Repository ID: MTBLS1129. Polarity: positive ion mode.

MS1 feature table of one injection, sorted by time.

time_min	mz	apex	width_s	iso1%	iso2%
6.31	760.929	3.8e3	3	77	-
6.31	159.946	3.3e3	5	-	-
6.31	498.091	2.0e4	3	-	-
6.31	450.357	1.2e4	3	30	-
6.31	177.957	1.1e4	5	-	-
6.31	500.698	1.1e4	2	-	-
6.31	517.310	4.7e3	3	42	-
6.31	792.428	4.4e3	3	80	-
6.31	926.519	3.0e3	3	-	-
6.31	545.787	2.7e3	4	-	-
6.32	765.979	2.1e4	3	89	-
6.32	603.410	2.0e4	4	35	-
6.32	564.315	2.0e4	4	29	19
6.32	524.297	1.5e4	3	34	-
6.32	289.177	1.4e4	4	44	-
6.32	641.363	1.4e4	4	-	-
6.32	502.008	1.1e4	3	-	-
6.32	754.989	1.1e4	3	96	-
6.32	267.943	9.9e3	3	-	-
6.32	997.678	8.0e3	3	45	-
6.32	258.640	7.6e3	4	-	-
6.32	374.189	7.0e3	4	40	-
6.32	342.334	6.9e3	4	-	-
6.32	515.545	6.7e3	2	-	-
6.32	525.297	6.6e3	3	43	-
6.32	534.790	6.5e3	4	31	-
6.32	321.183	5.0e3	4	39	-
6.32	485.779	4.6e3	3	-	-
6.32	298.143	3.3e3	4	-	-
6.32	564.772	3.3e3	3	-	-
6.32	291.617	3.2e3	4	-	-
6.32	148.532	3.1e3	4	-	-
6.32	326.111	2.8e3	5	53	-
6.32	200.973	2.7e3	7	-	-
6.32	280.170	2.0e4	5	-	-
6.32	356.527	1.5e4	3	55	-
6.32	797.478	1.1e4	3	79	-
6.32	805.466	7.8e3	3	85	-
6.32	602.272	7.2e3	4	-	-
6.32	565.782	6.4e3	3	22	-
6.32	297.147	6.3e3	4	34	-
6.32	789.482	5.1e3	3	60	-
6.32	522.794	4.9e3	3	-	-
6.32	351.200	4.6e3	3	68	-
6.32	499.809	2.9e3	3	-	-
6.32	314.030	2.8e3	4	-	-
6.32	319.610	2.8e3	5	44	-
6.33	518.732	2.0e4	4	-	-
6.33	475.214	1.8e4	4	-	-
6.33	301.634	1.5e4	5	42	-
6.33	269.643	1.1e4	4	30	-
6.33	595.258	7.1e3	4	29	-
6.33	557.289	6.6e3	4	-	-
6.33	586.305	6.5e3	5	-	-
6.33	788.983	5.3e3	3	87	-
6.33	480.534	4.4e3	3	-	-
6.33	543.274	4.0e3	3	59	-
6.33	336.221	3.6e3	3	-	-
6.33	570.265	3.4e3	4	-	-
6.33	557.796	9.2e3	4	47	-
6.33	318.118	7.1e3	5	-	-
6.33	775.983	6.2e3	3	95	-
6.33	366.337	5.4e3	3	-	-
6.33	296.621	2.8e3	5	-	-
6.34	318.618	7.5e3	5	-	-
6.34	604.431	7.0e3	3	-	-
6.34	240.099	5.6e3	5	-	-
6.34	299.169	5.2e3	4	33	-
6.34	664.243	3.8e3	5	-	-
6.34	251.642	2.7e3	4	-	-
6.34	603.297	2.0e4	5	-	-
6.34	665.258	4.2e3	5	34	-
6.34	778.989	3.2e3	2	101	-
6.35	522.589	1.5e4	2	-	-
6.35	618.247	4.9e3	5	-	-
6.35	619.261	3.9e3	5	-	-
6.35	504.346	3.0e3	4	-	-
6.35	485.261	2.8e3	3	-	-
6.35	555.290	3.4e3	6	31	-
6.35	629.316	3.2e3	2	-	-
6.36	553.314	1.4e4	3	28	-
6.36	606.307	1.3e4	3	-	-
6.36	272.666	6.1e3	3	-	-
6.36	623.297	3.9e3	3	29	-
6.36	561.419	3.2e3	3	-	-
6.36	399.249	1.1e4	4	-	-
6.36	337.273	8.1e3	5	23	-
6.36	365.135	6.8e3	5	23	-
6.36	322.632	5.8e3	3	37	-
6.36	233.190	4.1e3	6	-	-
6.36	359.204	3.2e3	4	-	-
6.37	488.583	1.7e4	3	-	-
6.37	516.379	1.5e4	3	-	-
6.37	509.287	1.2e4	4	26	-
6.37	531.267	4.1e3	4	-	-
6.37	517.389	3.5e3	3	-	-
6.37	493.541	3.3e3	2	-	-
6.37	465.261	8.6e3	3	19	-
6.37	255.144	3.6e3	4	-	-
6.38	184.002	7.4e3	3	-	-
6.38	547.232	4.7e3	5	-	-
6.38	449.502	4.1e3	3	-	-
6.38	429.339	3.0e3	5	-	-
6.38	121.064	2.9e3	5	-	-
6.38	332.330	1.8e4	3	23	-
6.38	84.960	1.8e4	6	-	-
6.38	255.942	1.0e4	5	-	-
6.38	167.012	9.6e3	6	-	-
6.38	405.466	8.3e3	2	-	-
6.38	239.966	7.1e3	5	-	-
6.38	315.178	5.9e3	4	-	-
6.38	272.933	5.5e3	5	-	-
6.38	435.307	5.4e3	4	61	-
6.38	198.940	4.9e3	5	-	-
6.38	473.367	4.4e3	3	-	-
6.38	231.907	3.8e3	3	-	-
6.38	437.197	3.2e3	4	-	-
6.39	400.702	1.5e4	3	-	-
6.39	271.154	1.0e4	5	21	-
6.39	128.019	7.7e3	7	-	-
6.39	232.927	4.8e3	5	-	-
6.39	377.208	3.7e3	4	24	-
6.39	282.907	3.6e3	4	-	-
6.39	160.987	3.4e3	5	-	-
6.39	82.016	3.1e3	6	-	-
6.39	73.531	2.7e3	8	-	-
6.39	142.976	1.7e4	6	-	-
6.39	143.995	1.7e4	6	-	-
6.39	428.332	1.4e4	3	-	-
6.39	317.208	1.4e4	4	19	-
6.39	356.278	5.8e3	4	20	-
6.39	227.127	3.3e3	5	-	-
6.39	217.107	3.1e3	4	-	-
6.40	408.291	4.3e3	2	-	-
6.40	327.249	3.7e3	5	-	-
6.40	151.035	3.2e3	6	-	-
6.40	126.989	3.0e3	6	-	-
6.40	125.086	3.0e3	5	-	-
6.40	185.115	3.0e3	6	-	-
6.40	363.246	5.8e3	4	-	-
6.40	134.117	5.4e3	6	-	-
6.40	507.295	4.9e3	4	-	-
6.40	277.216	4.7e3	3	-	-
6.41	110.008	8.3e3	6	-	-
6.41	303.231	2.8e3	4	-	-
6.42	279.096	9.1e3	2	-	-
6.42	301.075	3.1e3	6	-	-
6.43	581.254	8.6e3	3	22	-
6.43	316.231	7.2e3	4	-	-
6.43	587.160	6.0e3	3	-	-
6.43	808.585	3.7e3	2	38	-
6.43	571.184	3.3e3	3	-	-
6.43	279.619	2.7e3	4	-	-
6.43	665.203	2.6e3	3	-	-
6.43	301.608	1.4e4	3	29	-
6.43	586.240	8.6e3	3	-	-
6.43	581.248	8.4e3	3	22	-
6.43	564.261	7.0e3	3	53	-
6.43	782.559	5.8e3	3	39	-
6.43	287.609	5.8e3	3	-	-
6.43	648.211	5.1e3	3	-	-
6.43	603.233	4.5e3	3	-	-
6.43	310.606	3.5e3	3	-	-
6.43	310.102	3.3e3	4	-	-
6.43	618.181	2.7e3	3	-	-
6.44	536.228	1.9e4	3	32	40
6.44	518.756	1.9e4	2	11	-
6.44	491.292	1.8e4	2	53	-
6.44	510.268	1.4e4	2	57	-
6.44	278.604	1.4e4	3	-	-
6.44	268.633	1.1e4	3	30	-
6.44	252.643	6.0e3	4	-	-
6.44	527.242	5.7e3	3	45	-
6.44	548.281	4.8e3	3	34	-
6.44	516.238	4.2e3	4	35	-
6.44	293.619	4.0e3	3	42	-
6.44	630.321	3.8e3	2	-	-
6.44	529.240	3.6e3	2	62	-
6.44	579.223	3.2e3	3	-	-
6.44	487.729	3.1e3	3	66	-
6.44	768.890	2.8e3	2	87	-
6.44	502.518	1.8e4	2	-	-
6.44	981.582	1.6e4	3	-	-
6.44	470.384	1.5e4	3	-	-
6.44	757.902	1.5e4	1	79	-
6.44	954.511	5.4e3	3	-	-
6.44	936.501	5.1e3	3	44	27
6.44	750.419	4.0e3	1	62	-
6.44	265.253	3.9e3	4	-	-
6.44	269.616	3.8e3	3	-	-
6.44	998.054	3.7e3	2	-	-
6.44	366.172	3.5e3	3	48	-
6.44	983.589	3.5e3	3	-	-
6.44	525.739	3.4e3	2	49	-
6.44	261.630	3.4e3	4	-	-
6.44	528.241	3.3e3	2	-	-
6.44	321.208	2.7e3	6	-	-
6.45	481.930	1.6e4	3	-	-
6.45	539.277	1.0e4	3	49	-
6.45	419.255	8.2e3	4	-	-
